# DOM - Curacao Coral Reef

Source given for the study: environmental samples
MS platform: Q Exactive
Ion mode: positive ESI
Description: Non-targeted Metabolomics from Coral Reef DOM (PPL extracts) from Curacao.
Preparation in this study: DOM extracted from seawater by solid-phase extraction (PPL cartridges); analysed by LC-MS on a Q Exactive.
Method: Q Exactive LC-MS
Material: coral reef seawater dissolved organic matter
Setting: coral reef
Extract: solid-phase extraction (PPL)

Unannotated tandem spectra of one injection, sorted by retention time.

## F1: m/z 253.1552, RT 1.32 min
105.0697=7 133.0647=13 149.0598=7 151.0755=29 162.0913=4 163.0384=7 163.0754=5 165.0546=4 180.1019=19 181.0497=38 190.0865=20 192.1019=52 194.1172=12 208.0972=94 208.1332=100 235.1113=5 235.1444=35 253.1575=72

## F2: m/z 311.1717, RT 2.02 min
81.0450=4 122.0713=44 123.0791=26 136.0757=11 148.0870=3 153.1022=7 247.1450=4 263.1497=6 293.1158=7 293.1611=100 311.1671=91

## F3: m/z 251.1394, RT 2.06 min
149.0599=4 165.0549=4 178.0864=12 179.0340=28 192.1018=26 206.0812=100 224.0918=6 233.0938=4 233.1286=13 251.1410=75

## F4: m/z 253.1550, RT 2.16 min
89.0597=5 121.0647=13 129.0548=3 133.0648=3 133.0862=4 149.0598=59 151.0754=6 162.0918=4 167.0705=5 180.1019=89 190.0867=3 192.1014=5 194.1176=54 207.1140=3 208.0970=86 208.1322=20 235.1139=22 235.1443=22 236.0922=3 253.1571=100

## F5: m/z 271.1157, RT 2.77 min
95.0492=1 95.0855=1 105.0698=1 107.0856=1 109.0649=1 119.0856=2 123.0803=1 125.0596=1 135.0807=1 137.0596=1 147.0804=2 151.0751=1 161.0964=2 163.0750=2 165.0544=2 165.0912=2 175.0751=1 177.1156=2 179.0700=3 189.0546=1 189.0904=2 193.0494=1 193.0858=2 207.0654=3 207.0991=2 208.0966=1 217.0867=1 225.0739=1 226.1077=2 235.0601=1 235.0946=2 253.0693=1 253.1204=2 253.1591=1 254.1025=2 271.1151=100

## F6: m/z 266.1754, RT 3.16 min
84.0801=1 161.0839=1 174.0912=2 176.1069=2 178.1591=23 188.1072=1 192.1015=1 202.0858=1 202.1227=1 204.1020=5 206.1540=2 220.0972=2 220.1338=2 220.1532=4 220.1711=1 230.1173=2 234.1120=1 248.0539=1 248.0932=15 248.1284=10 248.1490=15 266.1770=100

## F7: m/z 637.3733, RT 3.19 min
177.1149=100 178.1227=63 221.1651=90 592.3148=16

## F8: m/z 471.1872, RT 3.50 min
83.0493=4 257.1369=1 275.1476=1 315.1781=21 331.1724=2 333.1885=15 373.2198=40 453.1795=2 471.1870=100

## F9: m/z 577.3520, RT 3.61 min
176.1072=3 177.1149=100 178.1227=49 221.1651=78 532.2938=12

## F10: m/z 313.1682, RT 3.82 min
115.0754=11 117.0910=5 121.0319=100 139.0424=11 179.0737=20 197.0841=5 237.1155=6 268.1836=3 313.1699=14

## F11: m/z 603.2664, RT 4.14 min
83.0493=3 315.1783=1 373.2176=1 389.2151=8 407.2256=2 429.2465=2 431.2614=1 447.2564=20 463.2528=3 465.2671=19 487.2848=2 505.2981=34 511.2156=1 545.2269=1 585.2560=2 603.2656=100

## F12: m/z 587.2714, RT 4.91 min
83.0493=3 216.1494=1 227.1257=2 297.1673=1 315.1786=5 333.1886=6 355.2093=4 373.2200=14 391.2311=4 413.2507=5 431.2617=28 447.2552=3 449.2722=25 453.1759=3 471.1877=2 471.2928=1 489.3034=41 505.2984=1 511.2175=5 529.2303=2 569.2610=3 587.2703=100

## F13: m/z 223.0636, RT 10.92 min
81.0696=21 91.0550=19 93.0704=30 95.0857=28 97.0647=26 107.0855=43 109.1016=30 125.0962=63 135.1171=29 147.1159=24 149.0228=48 163.1119=41 167.1065=64 181.1016=27 205.1602=29 223.0643=100

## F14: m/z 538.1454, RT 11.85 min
91.0577=4 149.0447=4 167.0554=10 223.0638=77 225.0430=47 227.0224=7 281.0511=13 283.0305=4 297.0819=5 299.0618=100 344.9775=4 415.0368=3 418.9952=5 503.1046=5

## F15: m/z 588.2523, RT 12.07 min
91.0575=10 93.0368=4 113.0966=3 131.0883=6 171.0140=3 211.0270=35 223.0639=100 225.0430=38 227.0225=79 229.0027=18 247.0107=3 250.0398=4 269.0149=11 271.0294=5 275.1504=13 283.0313=17 285.0100=18 285.0414=5 299.0625=23 331.1581=94 337.0780=6 353.1106=6 355.0697=33 371.1024=11 405.1763=16 407.1581=7 418.1795=3 497.3864=3

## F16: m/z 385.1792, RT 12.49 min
201.8142=3 324.3262=26 385.1788=100

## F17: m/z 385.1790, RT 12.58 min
89.8887=2 268.2625=2 324.3265=14 385.1790=100

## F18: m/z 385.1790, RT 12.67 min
110.8472=1 120.1598=1 154.1288=1 190.7811=1 192.0566=1 291.7179=1 324.3258=11 378.1170=1 385.1786=100

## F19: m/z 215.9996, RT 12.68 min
87.9771=100 173.9888=62

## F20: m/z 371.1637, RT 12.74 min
104.9827=10 117.0913=3 118.0864=6 145.8653=3 219.1809=3 325.3307=3 326.3324=8 371.1629=100

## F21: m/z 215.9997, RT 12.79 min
87.9771=100 173.9888=65

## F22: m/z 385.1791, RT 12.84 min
324.3262=12 385.1787=100

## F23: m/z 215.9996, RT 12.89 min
87.9772=100 173.9888=57

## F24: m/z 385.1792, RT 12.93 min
176.8544=2 324.3260=11 334.2932=2 385.1791=100

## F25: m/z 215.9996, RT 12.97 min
87.9772=100 173.9888=54

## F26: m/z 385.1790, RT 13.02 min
86.0664=3 94.0723=2 259.1524=2 324.3273=21 385.1793=100

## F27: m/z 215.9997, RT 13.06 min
87.9771=100 173.9887=66
